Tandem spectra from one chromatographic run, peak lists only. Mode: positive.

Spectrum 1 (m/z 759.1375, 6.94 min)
m=757.5601;h=6
m=185.0768;h=9
m=184.0736;h=100
m=125.0016;h=3

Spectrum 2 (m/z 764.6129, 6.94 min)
m=705.4847;h=5
m=623.5519;h=5
m=623.5317;h=8
m=579.5318;h=100
m=387.2868;h=8
m=187.0811;h=13
m=186.0776;h=45
m=185.0768;h=42
m=184.0732;h=98

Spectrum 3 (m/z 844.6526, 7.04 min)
m=786.5994;h=100
m=184.0734;h=16

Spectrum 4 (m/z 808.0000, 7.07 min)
m=808.0034;h=3
m=788.6160;h=27
m=787.6044;h=100
m=786.6019;h=91
m=749.5089;h=22
m=625.5118;h=16
m=603.5380;h=5
m=185.0781;h=6
m=184.0728;h=50

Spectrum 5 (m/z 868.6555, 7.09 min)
m=868.6508;h=19
m=810.5969;h=100
m=184.0726;h=11

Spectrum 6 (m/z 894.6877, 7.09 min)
m=894.6864;h=16
m=876.6763;h=15
m=836.6124;h=100
m=811.6152;h=6
m=810.6053;h=3
m=184.0721;h=14

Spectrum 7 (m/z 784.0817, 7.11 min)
m=784.0840;h=3
m=782.5355;h=2
m=781.5803;h=4
m=762.5929;h=4
m=642.5725;h=2
m=185.0750;h=3
m=184.0730;h=100

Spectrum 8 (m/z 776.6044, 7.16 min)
m=758.5468;h=4
m=718.5662;h=2
m=635.5388;h=30
m=508.2804;h=7
m=392.2916;h=49
m=387.2899;h=3
m=385.2733;h=100
m=307.2983;h=4
m=294.3147;h=3
m=185.0759;h=2
m=184.0728;h=8

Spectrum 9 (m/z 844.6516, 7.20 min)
m=844.6479;h=20
m=786.5997;h=100
m=184.0733;h=13

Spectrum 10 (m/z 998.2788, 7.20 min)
m=998.2860;h=100
m=963.2706;h=3
m=963.2411;h=6
m=947.2141;h=2
m=809.5978;h=1
m=786.5923;h=1
m=651.1317;h=1
m=593.1565;h=1
m=519.1407;h=3
m=503.1183;h=2
m=503.1028;h=5
m=445.1204;h=18
m=429.0881;h=17
m=415.0406;h=1
m=371.1022;h=26
m=355.0706;h=26
m=341.0161;h=7
m=297.0846;h=1
m=281.0531;h=7
m=266.9948;h=3
m=223.0655;h=1
m=207.0331;h=1

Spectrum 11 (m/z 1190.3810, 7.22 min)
m=1190.3781;h=60
m=810.5894;h=4
m=809.5813;h=7
m=808.5815;h=100
m=787.6004;h=4
m=786.6011;h=71
m=783.5654;h=3
m=749.5034;h=7
m=625.5176;h=6
m=184.0714;h=5

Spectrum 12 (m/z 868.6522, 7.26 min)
m=868.6406;h=35
m=850.6683;h=2
m=810.5993;h=100
m=808.5805;h=13
m=783.5698;h=3
m=749.5107;h=3
m=184.0729;h=10

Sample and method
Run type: pooled QC
Method: positive mode
Dataset: Metabolomics Workbench ST000674 - GNPS - Bmal1-ethanol based diet and liver injury
